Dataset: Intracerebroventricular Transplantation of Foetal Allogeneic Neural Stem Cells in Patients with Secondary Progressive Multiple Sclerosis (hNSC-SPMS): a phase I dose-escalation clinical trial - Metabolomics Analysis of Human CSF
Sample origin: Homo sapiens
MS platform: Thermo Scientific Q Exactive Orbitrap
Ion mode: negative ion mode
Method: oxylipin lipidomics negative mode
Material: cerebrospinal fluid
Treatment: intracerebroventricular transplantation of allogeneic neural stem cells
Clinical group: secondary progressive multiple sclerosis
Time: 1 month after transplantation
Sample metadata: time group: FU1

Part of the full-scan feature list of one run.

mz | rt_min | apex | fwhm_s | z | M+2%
118.9611 | 4.83 | 2.1e5 | 3 | - | -
103.0387 | 4.83 | 1.6e5 | 10 | - | -
158.9775 | 4.83 | 1.4e5 | 3 | - | -
284.0852 | 4.83 | 1.2e5 | 3 | - | -
106.0397 | 4.83 | 1.1e5 | 3 | - | -
213.0428 | 4.83 | 1.1e5 | 3 | - | -
192.9803 | 4.83 | 1.1e5 | 3 | - | -
416.9808 | 4.83 | 1.0e5 | 3 | - | -
210.0660 | 4.83 | 2.4e5 | 4 | - | -
227.0037 | 4.83 | 1.8e5 | 3 | - | -
137.0264 | 4.83 | 1.6e5 | 3 | - | -
207.0870 | 4.83 | 1.4e5 | 4 | - | -
226.0069 | 4.84 | 3.3e5 | 3 | - | -
302.0052 | 4.84 | 3.2e5 | 2 | - | -
377.0384 | 4.84 | 2.6e5 | 2 | - | -
344.0527 | 4.84 | 2.3e5 | 1 | - | -
211.0632 | 4.84 | 2.1e5 | 3 | - | -
243.1965 | 4.84 | 1.7e5 | 1 | - | -
147.0291 | 4.84 | 1.5e5 | 3 | - | -
378.2763 | 4.84 | 1.1e5 | 46 | - | -
303.0027 | 4.84 | 1.9e5 | 2 | - | -
162.8926 | 4.85 | 8.2e4 | 2 | - | -
224.3783 | 4.85 | 7.9e4 | 3 | - | -
561.0408 | 4.85 | 7.6e4 | 2 | - | -
203.0592 | 4.85 | 6.9e4 | 2 | - | -
472.3285 | 4.85 | 6.5e4 | 1 | - | -
210.0702 | 4.85 | 1.2e5 | 2 | - | -
505.0515 | 4.85 | 8.4e4 | 4 | - | -
414.3227 | 4.85 | 7.8e4 | 2 | - | -
657.1585 | 4.85 | 6.7e4 | 2 | - | -
432.0335 | 4.85 | 5.7e4 | 3 | - | -
164.9818 | 4.85 | 4.9e4 | 2 | - | -
146.9819 | 4.86 | 7.3e4 | 7 | - | -
315.0580 | 4.86 | 2.2e5 | 3 | - | -
423.0741 | 4.86 | 1.4e5 | 3 | 1 | 71
565.1635 | 4.86 | 4.1e4 | 3 | - | -
101.9324 | 4.86 | 3.1e4 | 5 | - | -
297.2436 | 4.87 | 1.5e5 | 3 | - | -
391.0734 | 4.87 | 1.1e5 | 3 | - | -
659.0270 | 4.87 | 8.4e4 | 3 | - | -
583.1385 | 4.87 | 6.9e4 | 4 | - | -
365.2696 | 4.87 | 6.2e4 | 2 | - | -
506.0518 | 4.87 | 5.0e4 | 2 | - | -
311.2016 | 4.87 | 4.9e4 | 4 | - | -
195.0143 | 4.87 | 4.1e4 | 2 | - | -
145.0859 | 4.87 | 3.8e4 | 25 | - | -
317.0549 | 4.87 | 3.7e4 | 2 | - | -
594.1223 | 4.87 | 3.6e4 | 2 | - | -
227.1651 | 4.87 | 3.3e4 | 24 | - | -
661.0253 | 4.87 | 3.2e4 | 2 | - | -
508.0306 | 4.87 | 2.7e4 | 4 | - | -
337.2057 | 4.87 | 3.0e5 | 3 | 1 | -
150.0662 | 4.87 | 1.1e5 | 32 | - | -
109.0394 | 4.87 | 7.8e4 | 25 | - | -
115.0388 | 4.87 | 7.0e4 | 25 | - | -
257.1755 | 4.87 | 5.0e4 | 3 | - | -
599.0599 | 4.87 | 4.5e4 | 2 | - | -
445.3169 | 4.87 | 4.0e4 | 2 | - | -
411.1580 | 4.87 | 3.9e4 | 14 | - | -
125.0708 | 4.87 | 3.7e4 | 16 | - | -
153.0659 | 4.87 | 3.4e4 | 4 | - | -
289.1660 | 4.87 | 3.1e4 | 2 | - | -
192.9281 | 4.87 | 2.8e4 | 24 | - | -
164.9264 | 4.87 | 2.6e4 | 5 | - | -
398.3275 | 4.88 | 5.7e4 | 2 | - | -
187.1332 | 4.88 | 2.8e4 | 3 | - | -
171.0191 | 4.88 | 2.6e4 | 24 | - | -
300.0257 | 4.88 | 1.3e5 | 7 | - | -
301.0233 | 4.88 | 1.1e5 | 3 | - | -
586.9875 | 4.88 | 3.5e4 | 3 | - | -
316.9480 | 4.88 | 3.2e4 | 16 | - | -
483.0408 | 4.89 | 8.8e4 | 2 | 1 | 62
249.1493 | 4.89 | 6.0e4 | 2 | - | -
451.0582 | 4.89 | 3.9e4 | 3 | - | -
379.1561 | 4.89 | 3.3e4 | 4 | - | -
345.0321 | 4.89 | 2.9e4 | 3 | - | -
117.0180 | 4.89 | 2.3e4 | 12 | - | -
156.8939 | 4.90 | 3.7e4 | 24 | - | -
425.0540 | 4.90 | 3.0e4 | 13 | - | -
208.9758 | 4.90 | 2.2e4 | 2 | - | -
305.2159 | 4.90 | 3.3e4 | 4 | - | -
502.2938 | 4.90 | 3.2e4 | 2 | - | -
397.1586 | 4.90 | 2.9e4 | 6 | - | -
215.0533 | 4.90 | 2.2e4 | 12 | - | -
215.0923 | 4.91 | 2.3e4 | 13 | - | -
597.0811 | 4.91 | 1.6e5 | 2 | 1 | 43
407.1874 | 4.91 | 1.1e5 | 9 | 1 | -
452.2782 | 4.91 | 3.5e4 | 2 | - | -
566.3464 | 4.92 | 3.3e5 | 2 | 1 | 7
634.3343 | 4.92 | 3.9e4 | 2 | - | -
556.3171 | 4.92 | 3.5e4 | 2 | - | -
506.3252 | 4.92 | 2.3e4 | 2 | - | -
369.3009 | 4.93 | 5.0e4 | 3 | - | -
467.1235 | 4.93 | 4.9e4 | 5 | 1 | -
698.3908 | 4.93 | 2.4e4 | 3 | - | -
151.0124 | 4.93 | 2.3e4 | 10 | - | -
445.3172 | 4.93 | 3.3e4 | 3 | - | -
584.3572 | 4.94 | 1.9e5 | 3 | 1 | 10
654.3086 | 4.94 | 6.8e4 | 3 | - | -
598.3728 | 4.94 | 5.0e4 | 2 | - | -
652.3447 | 4.94 | 3.6e4 | 3 | - | -
409.2359 | 4.94 | 2.5e4 | 3 | - | -
570.3417 | 4.94 | 2.4e4 | 2 | - | -
509.1006 | 4.94 | 3.3e5 | 2 | 1 | 25
499.0721 | 4.94 | 2.6e5 | 3 | 1 | 64
301.0057 | 4.94 | 2.4e5 | 3 | - | -
419.0509 | 4.94 | 2.0e5 | 3 | 1 | 18
645.0660 | 4.94 | 2.0e5 | 2 | 1 | 40
553.1273 | 4.94 | 1.6e5 | 2 | 1 | 26
676.3061 | 4.94 | 1.3e5 | 3 | 1 | -
347.2440 | 4.94 | 1.2e5 | 3 | 1 | -
343.0527 | 4.94 | 1.2e5 | 3 | 1 | -
441.0327 | 4.94 | 1.1e5 | 3 | - | -
598.2896 | 4.94 | 1.0e5 | 3 | 1 | 30
228.9658 | 4.94 | 9.8e4 | 2 | - | -
557.3193 | 4.94 | 8.9e4 | 2 | 1 | -
271.0132 | 4.94 | 6.3e4 | 2 | - | -
377.0383 | 4.94 | 4.4e4 | 2 | - | -
302.0050 | 4.94 | 4.4e4 | 3 | - | -
337.2150 | 4.94 | 4.1e4 | 2 | - | -
491.0905 | 4.94 | 4.0e4 | 2 | - | -
155.0816 | 4.94 | 3.6e4 | 24 | - | -
689.0925 | 4.94 | 3.2e4 | 2 | - | -
582.3414 | 4.94 | 2.8e4 | 2 | - | -
667.0479 | 4.94 | 2.6e4 | 2 | - | -
255.1349 | 4.94 | 2.6e4 | 13 | - | -
551.1118 | 4.94 | 2.2e4 | 3 | - | -
307.1950 | 4.95 | 2.0e5 | 3 | 1 | -
224.0323 | 4.95 | 1.0e5 | 7 | - | -
635.0368 | 4.95 | 8.7e4 | 2 | 1 | 60
509.0088 | 4.95 | 5.9e4 | 2 | 1 | 31
567.1424 | 4.95 | 4.1e4 | 2 | 1 | -
612.2611 | 4.95 | 3.8e4 | 3 | - | -
744.2941 | 4.95 | 3.8e4 | 3 | - | -
418.9585 | 4.95 | 3.6e4 | 2 | - | -
303.0024 | 4.95 | 2.8e4 | 3 | - | -
520.3856 | 4.95 | 2.7e4 | 3 | - | -
713.0534 | 4.95 | 2.5e4 | 2 | - | -
443.0300 | 4.95 | 2.3e4 | 1 | - | -
381.2318 | 4.96 | 1.5e5 | 3 | 1 | -
583.0290 | 4.96 | 7.4e4 | 3 | 1 | 34
341.2698 | 4.96 | 3.8e4 | 3 | - | -
299.2591 | 4.97 | 7.0e4 | 3 | - | -
647.1091 | 4.97 | 3.9e4 | 3 | 1 | 72
249.9782 | 4.97 | 3.3e4 | 22 | - | -
269.2123 | 4.97 | 1.5e5 | 8 | 1 | -
305.2157 | 4.97 | 4.3e4 | 3 | - | -
261.1346 | 4.97 | 3.1e4 | 2 | - | -
204.9400 | 4.97 | 2.7e4 | 23 | - | -
655.0691 | 4.97 | 2.2e4 | 5 | - | -
425.2581 | 4.98 | 9.0e4 | 3 | 1 | -
157.0860 | 4.98 | 5.0e4 | 25 | - | -
513.3102 | 4.98 | 3.0e4 | 2 | - | -
486.0378 | 4.98 | 2.4e4 | 2 | - | -
469.2842 | 4.99 | 4.4e4 | 3 | - | -
415.2703 | 4.99 | 2.7e4 | 2 | - | -
543.3178 | 4.99 | 2.4e4 | 2 | - | -
585.4486 | 4.99 | 2.4e4 | 3 | - | -
127.0389 | 4.99 | 2.4e4 | 19 | - | -
182.0815 | 4.99 | 2.4e4 | 22 | - | -
567.4380 | 5.00 | 3.2e5 | 4 | 1 | 7
597.0811 | 5.00 | 1.7e5 | 3 | 1 | 33
423.0742 | 5.00 | 1.6e5 | 3 | 1 | 58
643.0865 | 5.00 | 5.6e4 | 3 | 1 | -
635.4259 | 5.00 | 4.6e4 | 4 | 1 | -
627.4954 | 5.00 | 2.8e4 | 3 | - | -
633.0583 | 5.00 | 2.2e4 | 3 | - | -
222.6786 | 5.00 | 5.4e4 | 6 | - | -
472.3280 | 5.00 | 4.8e4 | 3 | - | -
478.2943 | 5.00 | 4.5e4 | 3 | - | -
238.6717 | 5.00 | 3.9e4 | 5 | - | -
159.8929 | 5.00 | 3.6e4 | 13 | - | -
164.8174 | 5.00 | 3.6e4 | 5 | - | -
309.0837 | 5.00 | 2.4e4 | 2 | - | -
134.8935 | 5.00 | 2.2e4 | 8 | - | -
112.9843 | 5.01 | 3.1e5 | 6 | - | -
499.0721 | 5.01 | 2.7e5 | 3 | 1 | 53
343.0527 | 5.01 | 2.2e5 | 3 | 1 | 15
441.0327 | 5.01 | 1.9e5 | 2 | 1 | 18
228.9659 | 5.01 | 1.6e5 | 3 | - | -
553.1273 | 5.01 | 1.2e5 | 3 | 1 | 24
271.0133 | 5.01 | 9.3e4 | 2 | - | -
302.0048 | 5.01 | 6.9e4 | 3 | - | -
727.4434 | 5.01 | 4.9e4 | 3 | - | -
347.0114 | 5.01 | 4.9e4 | 3 | - | -
526.0911 | 5.01 | 3.6e4 | 3 | - | -
616.3623 | 5.01 | 3.0e4 | 1 | - | -
389.0589 | 5.01 | 2.7e4 | 1 | - | -
503.0665 | 5.01 | 2.5e4 | 2 | - | -
544.3857 | 5.02 | 1.2e5 | 3 | 1 | -
377.0380 | 5.02 | 5.9e4 | 2 | - | -
303.0024 | 5.02 | 4.6e4 | 3 | - | -
165.2613 | 5.02 | 3.9e4 | 7 | - | -
517.3895 | 5.02 | 3.2e4 | 2 | - | -
373.7974 | 5.02 | 2.8e4 | 2 | - | -
127.0367 | 5.02 | 2.7e4 | 21 | - | -
241.2169 | 5.02 | 2.5e4 | 12 | - | -
229.9652 | 5.02 | 2.3e4 | 1 | - | -
452.2784 | 5.02 | 3.1e5 | 3 | 1 | -
634.3341 | 5.02 | 2.8e5 | 3 | 1 | 7
